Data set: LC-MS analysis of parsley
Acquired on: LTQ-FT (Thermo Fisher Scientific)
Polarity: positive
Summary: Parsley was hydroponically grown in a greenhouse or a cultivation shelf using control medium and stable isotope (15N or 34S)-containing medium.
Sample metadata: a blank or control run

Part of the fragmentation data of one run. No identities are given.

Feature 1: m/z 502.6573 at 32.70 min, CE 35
281.1410[56]
369.2466[34]
381.8192[10]
415.3598[10]
439.8325[43]
444.1209[16]
457.0788[71]
457.7998[14]
459.7180[13]
461.1436[38]
476.4464[15]
479.6814[44]
484.1052[70]
493.2237[100]

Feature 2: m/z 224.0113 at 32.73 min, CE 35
137.0182[3]
152.0686[7]
153.0175[7]
154.1957[4]
178.0269[4]
180.1549[7]
182.9360[100]
196.1773[5]
200.7980[5]
205.1777[9]
206.1573[5]
207.0602[23]
208.1042[16]
210.1075[3]

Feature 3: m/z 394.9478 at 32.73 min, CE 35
146.1874[17]
148.8419[5]
200.0298[6]
261.1700[6]
265.0984[13]
280.8294[14]
291.1655[9]
331.1464[27]
339.0834[25]
349.0455[44]
352.4086[5]
354.0354[17]
376.8095[100]
381.4233[29]

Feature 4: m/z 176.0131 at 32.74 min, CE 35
78.9692[2]
87.0393[2]
104.9505[2]
130.0181[15]
133.0824[16]
134.9519[98]
136.9015[3]
148.1559[12]
152.9122[13]
158.0172[100]
158.8883[3]
161.1235[4]
163.8999[1]

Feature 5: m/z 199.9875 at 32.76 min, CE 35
158.8736[100]
182.0263[2]

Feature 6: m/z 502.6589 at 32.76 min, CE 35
335.0936[29]
342.1389[21]
370.0159[19]
413.1905[21]
431.2072[34]
444.2661[63]
456.6614[21]
459.9513[18]
474.6596[43]
476.7526[19]
478.8075[29]
484.4428[100]
485.2053[43]
498.8633[49]

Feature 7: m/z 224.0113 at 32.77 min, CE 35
136.9668[3]
152.0260[9]
153.0481[19]
162.0972[2]
177.8652[3]
180.1348[5]
182.8826[100]
187.9371[2]
195.9593[4]
200.7887[10]
205.8750[6]
207.0763[16]
207.9980[12]
208.9542[3]

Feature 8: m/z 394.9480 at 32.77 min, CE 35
149.0291[22]
236.9460[16]
259.3040[16]
289.1161[30]
339.1123[100]
349.2872[14]
353.1668[65]
353.9881[44]
373.8380[46]
376.2548[16]
377.1398[91]
377.9161[24]
379.1056[25]
394.9435[24]

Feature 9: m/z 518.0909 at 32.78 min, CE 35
302.0538[9]
429.0985[9]
443.2089[16]
457.2236[5]
472.0518[5]
476.7526[28]
481.2846[16]
490.3205[10]
491.1697[19]
495.0144[7]
496.6017[31]
499.7646[100]
501.7780[50]
514.0062[25]

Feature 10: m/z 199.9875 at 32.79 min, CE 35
158.9476[100]
181.9647[2]

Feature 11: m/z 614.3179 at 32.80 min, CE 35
237.1195[10]
535.0132[29]
541.9942[31]
569.1171[15]
570.9462[11]
571.7228[31]
573.1405[11]
577.9416[17]
586.8655[33]
588.0988[17]
594.8054[17]
596.0469[36]
597.1111[100]
604.8594[52]

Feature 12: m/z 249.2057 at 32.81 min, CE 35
101.0609[5]
114.9939[23]
117.0029[12]
133.1541[2]
173.0052[100]
174.9651[11]
191.1650[3]
193.1357[8]
203.0914[4]
208.0727[2]
208.9290[3]
220.9613[2]
231.0158[9]
232.9238[1]

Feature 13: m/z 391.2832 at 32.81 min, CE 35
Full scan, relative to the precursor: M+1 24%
149.0116[100]
150.0797[36]
166.8999[23]
259.9037[6]
279.2107[13]
279.9403[11]
346.3074[8]
348.9377[4]
350.9758[9]
351.7308[12]
353.9154[8]
374.3208[14]
375.2128[9]
381.9450[6]

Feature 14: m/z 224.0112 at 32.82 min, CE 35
151.9614[4]
153.0915[16]
154.1306[2]
165.1319[4]
167.9769[1]
180.0423[6]
182.8464[100]
194.8976[3]
196.1757[4]
204.8028[5]
206.0979[10]
207.1847[21]
208.1662[9]
209.9436[1]

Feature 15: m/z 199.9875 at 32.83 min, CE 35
111.0584[1]
158.8834[100]
181.9054[1]

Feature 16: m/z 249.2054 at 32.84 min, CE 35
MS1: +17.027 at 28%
100.9588[5]
114.9681[45]
116.9878[15]
173.1473[100]
175.0365[8]
191.0422[2]
193.2008[3]
202.9869[5]
204.9636[1]
207.8330[5]
220.9429[2]
225.8252[1]
231.1132[13]
232.0963[2]

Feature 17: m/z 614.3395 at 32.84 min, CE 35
472.2107[45]
496.9984[31]
542.9769[86]
546.8049[51]
551.8141[57]
555.1263[19]
558.5615[66]
567.4986[39]
568.7306[54]
578.9037[93]
587.0638[24]
590.5746[25]
596.3963[93]
607.1949[100]

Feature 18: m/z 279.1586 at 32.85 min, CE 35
107.1230[3]
148.9936[39]
166.9995[37]
201.0826[6]
204.9398[100]
222.9679[3]
232.8638[3]
235.1482[3]
236.1316[2]
237.1145[3]
238.0072[16]
261.1439[8]
267.0463[4]
270.8986[3]

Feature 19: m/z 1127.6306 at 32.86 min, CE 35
1032.2478[100]
1099.9624[33]

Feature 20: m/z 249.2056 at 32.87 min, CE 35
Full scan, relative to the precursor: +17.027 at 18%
101.0860[5]
114.8886[30]
116.9506[8]
133.0510[2]
148.9234[1]
159.1526[2]
172.9905[100]
174.9719[8]
202.9971[6]
206.2604[2]
207.7574[4]
209.0176[2]
221.1618[3]
231.0912[14]

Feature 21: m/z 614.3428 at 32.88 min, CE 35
281.0567[7]
522.1227[19]
562.6223[11]
572.8768[57]
578.0490[19]
595.8970[100]
605.2851[21]

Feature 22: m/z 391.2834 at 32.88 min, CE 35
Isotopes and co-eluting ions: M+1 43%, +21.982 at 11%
120.9526[16]
148.9818[100]
150.0302[69]
166.9200[28]
279.1220[14]
279.8758[30]
316.3847[8]
346.2244[15]
347.2019[14]
350.8843[14]
367.1303[15]
373.9474[17]
375.0575[58]
385.8541[24]

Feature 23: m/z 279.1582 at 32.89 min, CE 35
149.0134[32]
166.9442[19]
201.0330[3]
203.2197[2]
204.9091[100]
209.2213[2]
233.1326[5]
235.0674[3]
237.1881[4]
238.0225[14]
243.2273[3]
247.2871[2]
255.9661[2]
260.9704[11]

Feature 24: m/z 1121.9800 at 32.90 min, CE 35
443.0616[1]
666.2892[6]
765.8610[3]
767.4233[2]
778.2770[2]
790.0009[4]
878.0713[9]
879.1630[10]
890.3103[30]
898.1985[2]
969.7770[2]
990.1372[100]
991.1226[3]
991.8385[4]

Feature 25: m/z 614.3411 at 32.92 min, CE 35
355.3416[19]
383.7411[16]
485.0056[14]
572.4931[73]
595.8612[100]
599.4028[66]
600.0226[16]

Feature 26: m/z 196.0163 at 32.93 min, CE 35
89.1134[2]
121.8612[2]
133.1289[9]
137.9772[100]
139.0701[17]
149.0452[2]
151.1092[9]
151.9385[5]
154.8734[97]
161.1708[2]
172.9883[3]
177.1693[2]
178.0547[16]
180.1135[2]

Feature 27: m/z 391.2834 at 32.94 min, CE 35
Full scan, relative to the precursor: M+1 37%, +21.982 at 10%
149.0314[100]
150.0278[65]
167.1701[25]
168.0704[13]
261.7655[6]
268.3223[8]
280.2623[18]
347.1567[9]
350.9326[6]
356.1314[10]
373.8679[18]
374.9397[11]
379.2384[8]
379.8517[9]

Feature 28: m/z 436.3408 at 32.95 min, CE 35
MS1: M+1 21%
261.0257[1]
278.9076[1]
390.9447[100]
394.8548[4]
406.3032[3]
414.9893[2]
417.7916[3]
418.8637[3]

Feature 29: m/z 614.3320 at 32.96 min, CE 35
213.8098[40]
462.3641[32]
524.7228[12]
537.5768[13]
539.5983[37]
555.3956[51]
567.7316[100]
570.7575[20]
572.8359[49]
585.9878[17]
595.9146[60]
600.2572[60]
604.8256[85]
605.7602[39]

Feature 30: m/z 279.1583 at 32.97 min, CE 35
149.0692[44]
166.9049[39]
200.9142[5]
204.1660[8]
204.8938[100]
209.2218[2]
221.0681[2]
235.1779[2]
237.2641[3]
237.9586[14]
250.0393[2]
255.9266[4]
259.0818[2]
261.1107[10]

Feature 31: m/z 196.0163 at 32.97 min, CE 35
70.0241[2]
89.1039[2]
95.0619[2]
110.0427[4]
138.0168[100]
139.1151[15]
151.0483[5]
151.9132[7]
154.9833[72]
161.0569[3]
163.0284[2]
168.0069[3]
172.8883[3]
178.1209[8]

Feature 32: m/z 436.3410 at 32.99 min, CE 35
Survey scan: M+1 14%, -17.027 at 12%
149.0490[2]
260.2131[3]
309.3691[1]
391.0376[100]
392.1536[1]
393.4664[1]
395.0221[5]
418.2201[1]
419.2040[2]

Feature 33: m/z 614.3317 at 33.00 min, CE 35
256.1079[13]
410.1760[38]
513.1048[29]
539.4025[88]
567.8677[84]
571.5531[26]
587.0255[100]
588.8790[9]
595.8574[90]
597.3423[39]
604.1318[20]

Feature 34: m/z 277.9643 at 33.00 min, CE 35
142.0145[2]
161.9107[2]
211.1425[2]
219.0738[2]
231.0687[4]
232.0381[2]
235.2081[100]
236.9932[47]
246.3104[2]
250.0599[2]
254.8462[8]
259.2533[16]
260.0562[8]
263.1199[3]

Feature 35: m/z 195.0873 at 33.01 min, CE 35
89.0156[6]
110.1400[3]
133.0972[5]
137.9831[100]
139.0236[1]
148.9606[1]
151.0651[6]
153.8924[3]
163.0898[1]
177.0392[8]

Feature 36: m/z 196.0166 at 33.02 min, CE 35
89.1000[2]
89.9502[1]
109.8999[2]
121.1215[1]
133.1069[1]
138.0153[100]
139.0989[11]
150.8689[4]
154.9974[67]
162.9243[2]
172.8105[2]
176.9226[3]
178.1593[5]

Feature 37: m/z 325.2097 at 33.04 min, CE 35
212.1430[2]
213.1639[4]
268.1646[59]
269.1914[100]
284.1974[1]

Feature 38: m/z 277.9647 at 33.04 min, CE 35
120.8783[3]
122.9166[2]
214.9423[6]
221.0448[3]
230.7377[2]
232.0687[6]
235.1118[100]
236.1258[23]
236.9840[42]
249.2811[4]
250.7769[3]
254.9538[5]
260.0653[10]
268.1342[3]

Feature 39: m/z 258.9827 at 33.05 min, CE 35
128.9782[1]
158.1764[3]
161.1320[4]
185.0707[12]
186.9845[4]
202.8096[2]
213.9402[2]
218.0133[100]
228.9223[2]
230.2145[2]
230.8903[5]
235.7510[2]
240.2402[9]
241.1972[16]

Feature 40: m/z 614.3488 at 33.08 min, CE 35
440.1367[67]
524.7976[36]
548.2515[23]
553.0016[17]
556.2173[11]
560.3151[15]
568.4930[46]
572.5274[46]
578.1815[44]
583.4272[13]
591.1895[22]
595.9204[100]
596.7099[39]
604.9859[39]

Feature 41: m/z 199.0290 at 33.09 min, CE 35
69.0521[9]
78.9984[6]
80.9847[10]
83.0389[16]
93.0827[8]
95.0069[8]
100.0668[7]
107.0883[12]
111.0598[10]
114.1394[8]
120.9492[10]
158.0064[100]
163.1373[5]
181.0211[6]

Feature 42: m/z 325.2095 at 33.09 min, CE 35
212.0519[2]
213.1604[2]
268.1737[40]
269.1546[100]
283.8464[2]
307.1229[2]

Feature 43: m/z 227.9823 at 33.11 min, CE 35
186.8720[100]
209.2543[1]
210.0075[2]

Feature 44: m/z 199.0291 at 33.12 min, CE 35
69.0547[13]
78.9856[6]
81.0227[14]
82.9512[25]
92.9243[12]
95.1032[13]
97.0695[26]
100.0675[6]
107.0040[15]
111.0716[18]
121.0900[15]
128.0804[10]
157.9173[100]
181.0954[6]

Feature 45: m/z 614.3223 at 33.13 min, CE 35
356.2791[10]
369.9852[10]
386.0385[25]
444.3537[13]
518.3619[33]
549.7821[8]
568.2172[100]
573.2626[43]
578.0058[70]
583.8826[25]
595.9476[92]
596.5959[20]
597.3172[13]
604.7416[28]

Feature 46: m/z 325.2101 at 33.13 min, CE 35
212.0631[2]
213.1315[2]
268.1461[56]
269.1718[100]
283.9843[1]
297.2049[1]
307.1930[2]

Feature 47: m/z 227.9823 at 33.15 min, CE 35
186.8508[100]
210.0368[2]

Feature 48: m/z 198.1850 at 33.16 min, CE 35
69.0032[42]
81.0386[56]
83.0756[100]
92.9783[51]
95.0267[58]
97.0369[100]
100.0283[41]
106.9422[57]
111.0821[28]
114.0682[29]
121.0528[68]
128.0797[32]
157.0336[66]
180.0679[44]

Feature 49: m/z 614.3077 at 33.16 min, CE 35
392.4177[14]
404.9015[32]
425.1975[15]
517.0566[31]
539.1151[58]
547.4069[13]
566.4749[47]
567.8379[26]
568.5718[56]
571.1553[100]
572.7661[22]
585.0383[54]
595.7452[59]
596.5086[30]

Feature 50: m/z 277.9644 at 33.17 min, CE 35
105.1421[2]
137.1747[4]
161.1750[2]
175.1859[3]
193.1096[4]
195.0592[2]
215.1487[4]
231.9372[7]
235.2215[100]
249.0890[4]
249.9480[4]
259.1824[2]
260.0006[20]

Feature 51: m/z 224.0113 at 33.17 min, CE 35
139.0452[2]
151.9894[4]
153.1414[19]
154.0142[2]
163.2053[2]
164.9849[5]
182.9177[100]
194.8293[2]
196.0860[5]
200.8364[10]
205.0811[3]
205.9966[4]
207.1901[17]
208.0034[11]

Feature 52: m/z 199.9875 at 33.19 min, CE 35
158.9465[100]
182.0714[1]

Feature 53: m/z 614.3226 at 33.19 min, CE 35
226.9963[6]
243.2143[8]
422.1647[4]
485.2094[11]
488.1235[11]
509.4981[8]
571.1650[7]
573.0457[100]
583.8916[22]
586.7198[8]
590.2244[11]
595.8529[17]
599.8754[8]
604.7769[22]

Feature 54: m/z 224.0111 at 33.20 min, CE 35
152.2001[5]
153.0514[19]
165.0126[3]
166.8943[2]
177.1857[3]
180.1337[3]
182.9079[100]
194.0424[3]
196.1391[4]
200.8172[12]
205.1753[11]
207.1961[23]
208.1137[14]
210.9813[3]

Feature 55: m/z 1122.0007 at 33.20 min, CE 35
566.2534[2]
567.2073[3]
666.1643[3]
746.1232[5]
778.3395[20]
790.1587[5]
858.0598[3]
878.0879[22]
890.1594[41]
891.2067[3]
990.1284[100]
990.9464[13]
1083.6016[5]
1103.2405[2]

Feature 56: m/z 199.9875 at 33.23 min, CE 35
158.8767[100]
181.8181[1]

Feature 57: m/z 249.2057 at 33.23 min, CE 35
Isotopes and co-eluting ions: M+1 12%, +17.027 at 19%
100.9770[7]
114.9182[40]
116.9292[11]
132.9711[2]
173.1176[100]
175.0649[6]
191.0220[4]
193.1397[7]
203.1343[5]
205.0684[3]
207.9390[8]
221.0779[2]
225.8873[3]
231.1476[13]

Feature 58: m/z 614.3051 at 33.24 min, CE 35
339.2102[24]
367.0107[10]
514.5240[8]
567.7198[13]
569.7567[15]
570.8372[9]
572.3798[53]
573.1626[37]
578.8264[60]
585.8696[80]
595.7919[100]
598.7870[30]
605.8071[40]

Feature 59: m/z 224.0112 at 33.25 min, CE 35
113.1267[2]
120.9801[2]
152.1276[14]
153.0421[17]
161.2034[2]
179.1455[2]
182.8890[100]
195.1992[4]
195.9825[6]
200.8085[6]
205.1292[2]
206.0575[5]
207.1564[26]
208.1869[13]

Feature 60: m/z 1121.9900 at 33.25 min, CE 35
666.3245[5]
678.1880[3]
736.2424[3]
758.3441[3]
766.0604[7]
767.0146[6]
778.4529[3]
790.4919[6]
878.0651[17]
890.1592[18]
890.9869[5]
990.1007[100]
991.2124[15]
1103.9771[5]

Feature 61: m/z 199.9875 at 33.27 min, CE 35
158.9511[100]
181.2237[1]

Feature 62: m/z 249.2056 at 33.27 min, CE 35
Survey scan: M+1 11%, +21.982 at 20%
100.9460[5]
114.8962[38]
117.0387[14]
173.1327[100]
174.9776[13]
191.0778[3]
193.0994[4]
203.0405[4]
207.9814[5]
213.1141[1]
220.9426[3]
226.8233[2]
230.9933[14]
239.8537[2]

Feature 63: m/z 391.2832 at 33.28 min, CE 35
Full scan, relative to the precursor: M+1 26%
148.9336[100]
150.0467[45]
166.8753[25]
168.0333[8]
279.2442[24]
280.0432[10]
295.6920[4]
331.9661[4]
348.8768[7]
351.1973[14]
356.3999[7]
364.3479[8]
374.0886[28]
375.2141[4]

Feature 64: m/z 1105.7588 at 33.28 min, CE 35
969.3201[100]

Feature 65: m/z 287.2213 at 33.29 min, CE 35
109.0288[5]
124.1635[6]
125.0008[23]
174.8464[10]
189.0469[9]
201.2384[6]
224.9709[35]
231.1289[15]
242.1708[7]
243.2433[12]
246.0691[100]
258.2414[7]
269.2507[71]
270.0695[6]

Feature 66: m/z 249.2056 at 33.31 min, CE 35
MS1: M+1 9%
100.8853[5]
115.0572[49]
117.0406[11]
132.9692[2]
163.2071[2]
173.1072[100]
173.8158[2]
174.9752[10]
193.1783[7]
203.0268[4]
205.1432[6]
207.9091[6]
208.8810[3]
231.0510[16]

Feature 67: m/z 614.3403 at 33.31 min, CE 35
204.8876[47]
399.2006[32]
469.9352[40]
513.9127[23]
525.2781[44]
534.6174[26]
544.0941[24]
569.4456[69]
572.5493[84]
577.6753[24]
595.9865[78]
596.6310[100]
597.2534[49]
605.6068[46]

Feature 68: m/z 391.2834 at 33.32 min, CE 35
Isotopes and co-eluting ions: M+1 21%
120.8578[4]
148.9086[100]
150.0452[61]
164.1588[4]
166.9823[23]
167.9016[8]
233.1858[10]
345.9465[4]
347.7020[19]
351.0198[30]
362.8863[7]
373.9211[10]
375.2271[15]
387.0434[8]

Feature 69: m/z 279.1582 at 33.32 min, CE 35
135.1372[2]
148.9335[46]
167.0453[27]
201.0876[5]
204.8231[100]
232.7996[2]
236.0256[3]
237.1512[2]
237.8557[21]
245.0132[2]
251.2015[3]
259.9445[2]
261.1879[9]
261.9700[2]

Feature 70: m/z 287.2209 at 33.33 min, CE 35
110.9600[10]
174.9742[15]
176.9395[7]
203.0528[10]
222.8519[10]
225.0940[12]
227.2097[17]
238.8780[12]
245.1657[11]
246.0530[100]
259.2136[9]
268.2902[34]
269.0900[67]
271.1796[10]

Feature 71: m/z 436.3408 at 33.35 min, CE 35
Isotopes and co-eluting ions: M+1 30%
149.0003[4]
278.9927[2]
300.8401[1]
347.2009[2]
391.0070[100]
395.0237[7]
399.1678[2]
418.0568[4]
418.9490[2]

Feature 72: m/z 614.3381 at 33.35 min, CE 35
287.0091[5]
474.4781[35]
526.3885[12]
542.1945[25]
551.2734[32]
554.8525[46]
568.0273[74]
572.7930[23]
596.0999[32]
596.9654[100]

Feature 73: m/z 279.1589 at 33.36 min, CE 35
101.0489[5]
148.9644[100]
167.0467[75]
177.1953[5]
201.0243[7]
219.1696[5]
221.1784[5]
223.1584[7]
233.1213[5]
237.9203[78]
251.2714[9]
252.2036[6]
261.0901[53]
265.1137[6]

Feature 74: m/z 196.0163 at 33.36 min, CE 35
70.0234[1]
88.9303[3]
109.9116[3]
124.1068[1]
138.0480[100]
139.0299[10]
140.0069[1]
148.9744[1]
151.0410[4]
151.9805[10]
154.8561[95]
172.9552[5]
177.2158[5]
177.9285[6]

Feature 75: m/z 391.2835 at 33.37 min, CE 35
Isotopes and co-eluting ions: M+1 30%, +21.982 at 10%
147.8462[4]
148.9656[100]
150.0114[72]
166.9351[46]
167.9519[25]
260.8167[4]
278.9651[29]
280.0621[33]
347.2946[15]
348.0322[8]
351.1870[17]
364.0975[9]
374.0216[6]
375.0437[4]

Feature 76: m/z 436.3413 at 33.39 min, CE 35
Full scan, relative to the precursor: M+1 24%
149.1582[3]
279.1337[3]
290.8893[1]
378.3207[2]
390.2979[6]
391.0988[100]
395.1208[6]
417.8006[6]
418.9378[5]
420.7723[4]
426.9597[2]

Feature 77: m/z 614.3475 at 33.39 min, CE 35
462.2958[30]
463.2126[21]
470.2720[21]
542.0300[20]
549.4189[20]
552.8557[20]
561.1644[27]
568.8482[18]
573.1398[100]
577.9894[17]
594.6791[36]
595.6310[51]
596.2831[59]
605.5431[18]

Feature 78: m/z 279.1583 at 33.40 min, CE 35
85.0025[2]
107.1354[4]
149.0661[58]
152.9147[2]
161.0149[2]
167.0338[42]
201.0803[10]
202.9547[3]
205.0586[100]
221.1519[3]
222.9815[2]
237.8338[32]
250.8441[3]
260.9577[20]

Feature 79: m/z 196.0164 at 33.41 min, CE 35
88.9985[2]
110.0015[3]
132.9623[2]
138.0345[100]
139.0668[16]
150.9944[7]
151.9230[4]
152.9898[1]
154.9448[72]
164.1289[2]
169.9985[2]
172.8981[4]
177.1395[3]
178.0179[6]

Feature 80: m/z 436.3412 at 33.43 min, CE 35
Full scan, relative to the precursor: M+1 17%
148.9320[5]
372.2752[1]
376.9628[2]
390.4422[13]
391.0988[100]
393.2120[2]
394.9416[8]
411.0763[1]
418.8697[5]
427.4731[2]

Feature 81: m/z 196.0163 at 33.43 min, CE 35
110.0462[4]
133.0025[6]
133.9843[2]
136.1225[2]
137.9948[100]
139.0711[20]
152.0095[7]
154.9509[81]
163.0564[2]
167.9475[1]
172.9090[4]

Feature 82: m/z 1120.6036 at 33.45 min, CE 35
566.5317[10]
657.5839[10]
969.9604[21]
990.6248[36]
1077.6993[29]
1083.8761[100]
1105.8311[13]

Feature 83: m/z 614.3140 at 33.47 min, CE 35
481.3489[19]
500.2579[14]
562.0212[16]
567.8974[100]
569.7046[19]
573.0604[43]
573.8556[37]
578.5732[14]
588.1510[7]
590.1923[13]
592.5165[29]
595.8273[22]
597.1485[96]

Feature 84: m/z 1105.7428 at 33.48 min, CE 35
797.9135[51]
974.9275[20]
975.6460[60]
1062.7062[48]
1087.3660[80]
1088.3909[100]

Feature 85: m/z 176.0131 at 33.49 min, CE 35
91.9687[1]
95.0969[3]
96.9629[3]
100.8708[2]
117.9583[4]
130.1236[5]
132.9933[1]
134.1121[5]
135.0245[61]
136.8259[3]
147.0101[2]
147.9967[13]
153.0212[4]
157.9335[100]

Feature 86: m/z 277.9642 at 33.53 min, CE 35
163.1093[2]
173.0839[4]
174.9742[4]
177.1646[3]
192.8694[3]
201.1227[5]
220.7963[4]
221.8955[5]
235.2592[100]
236.8105[88]
247.8414[5]
249.8040[3]
254.7137[6]
260.0419[5]

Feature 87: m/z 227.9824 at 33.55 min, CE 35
186.9442[100]
210.1998[2]

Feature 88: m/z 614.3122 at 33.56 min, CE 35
533.9222[28]
552.8703[34]
556.2642[26]
569.8827[19]
570.7592[49]
572.8185[51]
576.8043[58]
578.8448[26]
591.6348[100]
593.7926[73]
596.9633[40]
599.0873[30]
599.9572[81]
606.1039[38]

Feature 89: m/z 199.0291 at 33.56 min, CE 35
69.0674[12]
78.9264[5]
81.0153[13]
83.0809[18]
92.9625[8]
95.0043[10]
96.9861[21]
107.0887[12]
111.1131[12]
114.1290[6]
120.9897[12]
125.0408[6]
157.9994[100]
181.1650[5]

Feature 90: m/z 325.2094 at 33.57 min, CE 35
212.1601[3]
213.1163[1]
268.1573[57]
269.2498[100]
307.0286[3]

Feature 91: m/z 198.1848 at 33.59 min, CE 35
69.0346[49]
78.9769[29]
81.0062[49]
82.9026[81]
93.0594[43]
95.0181[54]
96.9683[100]
100.0685[50]
107.0707[65]
111.0371[36]
114.0248[32]
121.1035[44]
157.0104[97]
180.1886[29]
